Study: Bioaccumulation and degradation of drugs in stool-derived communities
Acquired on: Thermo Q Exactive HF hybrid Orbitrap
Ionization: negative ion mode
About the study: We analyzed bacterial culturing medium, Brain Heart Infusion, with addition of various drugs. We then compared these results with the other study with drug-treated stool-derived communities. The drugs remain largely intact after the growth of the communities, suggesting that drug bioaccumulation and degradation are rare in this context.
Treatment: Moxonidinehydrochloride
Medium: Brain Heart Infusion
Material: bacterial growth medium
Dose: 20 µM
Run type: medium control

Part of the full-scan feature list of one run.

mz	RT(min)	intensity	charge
187.941	0.34	8.6e5	-
160.841	0.34	7.9e5	-
144.923	0.34	7.7e5	-
299.919	0.34	7.2e5	1
232.931	0.34	4.2e5	1
129.936	0.34	2.7e5	-
163.897	0.34	2.7e5	-
134.046	0.34	2.7e5	-
362.876	0.34	2.6e5	-
218.929	0.34	2.6e5	-
150.941	0.34	2.4e5	-
265.851	0.34	2.4e5	-
219.845	0.34	2.4e5	-
229.937	0.34	2.2e5	-
221.903	0.34	1.8e5	-
267.848	0.34	1.7e5	-
140.912	0.34	1.6e5	-
221.842	0.34	1.6e5	-
136.862	0.34	1.5e5	-
117.074	0.34	1.5e5	-
207.931	0.34	1.3e5	-
257.035	0.34	2.8e5	-
282.959	0.34	2.8e5	-
231.033	0.34	2.7e5	-
140.985	0.34	1.7e5	-
128.959	0.34	1.6e5	-
277.021	0.34	1.4e5	-
192.928	0.34	1.2e5	-
203.002	0.35	7.1e5	1
135.970	0.35	2.5e5	-
180.973	0.35	1.4e5	-
188.986	0.36	2.7e5	-
180.899	0.37	3.8e5	-
258.916	0.37	3.8e5	-
136.909	0.37	1.8e5	-
170.870	0.37	1.5e5	-
228.070	0.37	1.3e5	-
180.030	0.37	3.4e5	-
220.147	0.37	3.0e5	-
215.033	0.37	1.6e5	-
326.904	0.37	1.3e5	-
233.155	0.38	2.4e5	1
239.060	0.38	1.6e5	-
173.104	0.39	4.2e5	1
239.129	0.39	2.2e5	-
723.597	0.39	2.0e5	-
403.307	0.39	1.3e6	1
265.148	0.39	6.0e5	-
118.050	0.39	4.9e5	-
104.034	0.39	4.3e5	-
309.174	0.39	1.9e5	-
498.230	0.39	1.6e5	-
502.224	0.39	1.5e5	-
375.275	0.40	1.2e6	1
365.247	0.40	6.7e5	1
186.056	0.40	3.4e5	-
141.045	0.40	3.2e5	-
196.007	0.40	2.9e5	-
667.534	0.40	2.6e5	-
131.045	0.40	2.5e5	-
194.118	0.41	7.4e5	-
228.103	0.41	6.8e5	-
293.177	0.41	4.3e5	-
253.145	0.41	2.9e5	-
163.040	0.41	2.4e5	-
323.014	0.41	1.9e5	-
319.039	0.41	1.6e5	-
172.040	0.42	1.2e6	-
180.066	0.42	1.1e6	-
141.001	0.42	1.1e6	-
214.087	0.42	6.7e5	-
121.004	0.42	6.1e5	-
135.044	0.42	5.9e5	-
184.134	0.42	5.9e5	-
276.124	0.42	5.5e5	-
198.150	0.42	4.6e5	-
166.087	0.42	4.1e5	-
341.208	0.42	3.1e5	-
237.035	0.42	2.3e5	-
262.109	0.42	2.2e5	-
193.098	0.42	2.1e5	-
121.054	0.42	2.0e5	-
301.012	0.42	2.0e5	-
287.033	0.42	1.7e5	-
333.018	0.42	1.5e5	-
192.066	0.42	1.5e5	-
257.006	0.42	1.4e5	-
204.066	0.42	1.4e6	-
149.024	0.42	1.3e6	-
164.035	0.42	1.1e6	-
277.184	0.42	1.0e6	-
123.008	0.42	9.3e5	-
191.019	0.42	8.4e5	-
181.050	0.42	8.4e5	-
176.997	0.42	8.0e5	-
223.020	0.42	7.4e5	-
215.038	0.42	7.3e5	-
291.200	0.42	7.0e5	1
299.161	0.42	6.9e5	-
151.022	0.42	6.4e5	-
153.019	0.42	6.3e5	-
209.004	0.42	6.2e5	-
214.108	0.42	6.0e5	-
201.022	0.42	5.5e5	-
172.080	0.42	5.2e5	-
241.010	0.42	5.1e5	-
92.995	0.42	4.9e5	-
109.029	0.42	4.3e5	-
205.029	0.42	3.7e5	-
273.017	0.42	3.7e5	-
179.035	0.42	3.5e5	-
255.026	0.42	3.4e5	-
260.096	0.42	3.3e5	-
214.145	0.42	3.2e5	-
132.029	0.42	3.2e5	-
239.015	0.42	2.7e5	-
262.145	0.42	2.7e5	-
311.169	0.42	2.5e5	-
251.015	0.42	2.4e5	-
315.028	0.42	2.4e5	-
319.231	0.42	2.2e5	-
283.021	0.42	2.1e5	-
226.995	0.42	2.1e5	-
331.022	0.42	2.1e5	-
171.007	0.42	2.0e5	-
207.008	0.42	2.0e5	-
204.993	0.42	1.9e5	-
221.024	0.42	1.9e5	-
219.008	0.42	1.9e5	-
149.985	0.42	1.9e5	-
313.032	0.42	1.8e5	-
145.007	0.42	1.8e5	-
236.999	0.42	1.8e5	-
141.016	0.42	1.7e5	-
173.023	0.42	1.7e5	-
265.031	0.42	1.7e5	-
281.025	0.42	1.6e5	-
363.028	0.42	1.6e5	-
248.961	0.42	1.5e5	-
269.006	0.42	1.5e5	-
303.028	0.42	1.4e5	-
395.035	0.42	1.4e5	-
351.009	0.42	1.3e5	-
259.192	0.42	1.3e5	-
253.030	0.42	1.3e5	-
381.020	0.42	1.3e5	-
235.003	0.42	1.3e5	-
317.006	0.42	1.3e5	-
240.124	0.42	1.2e5	-
295.041	0.42	1.2e5	-
135.006	0.42	1.2e5	-
297.153	0.42	1.2e5	-
144.991	0.43	1.1e6	-
186.040	0.43	9.1e5	-
153.022	0.43	8.6e5	-
226.018	0.43	8.5e5	-
336.859	0.43	8.4e5	-
174.056	0.43	8.2e5	-
102.948	0.43	7.8e5	-
135.970	0.43	7.4e5	-
137.024	0.43	7.4e5	-
217.017	0.43	7.3e5	-
428.186	0.43	6.7e5	1
235.926	0.43	6.5e5	-
224.935	0.43	6.4e5	-
172.991	0.43	5.2e5	-
249.985	0.43	4.9e5	-
210.867	0.43	4.7e5	-
354.240	0.43	4.5e5	-
128.996	0.43	4.5e5	-
266.964	0.43	4.3e5	-
305.216	0.43	4.2e5	-
203.906	0.43	4.0e5	-
230.013	0.43	3.8e5	-
329.234	0.43	3.3e5	-
239.997	0.43	3.0e5	-
212.002	0.43	2.8e5	-
188.002	0.43	2.7e5	-
299.919	0.43	2.6e5	-
188.071	0.43	2.6e5	-
179.002	0.43	2.4e5	-
96.959	0.43	2.3e5	-
293.049	0.43	2.3e5	-
309.045	0.43	2.2e5	-
267.010	0.43	1.9e5	-
175.002	0.43	1.8e5	-
282.959	0.43	1.7e5	-
189.931	0.43	1.7e5	-
299.016	0.43	1.7e5	-
87.924	0.43	1.7e5	-
319.002	0.43	1.6e5	-
176.071	0.43	1.5e5	-
202.051	0.43	1.5e5	-
351.028	0.43	1.4e5	-
325.185	0.43	1.4e5	-
152.996	0.43	1.4e5	-
340.167	0.43	1.3e5	-
268.130	0.43	1.2e5	-
183.848	0.44	1.3e6	-
185.845	0.44	6.9e5	-
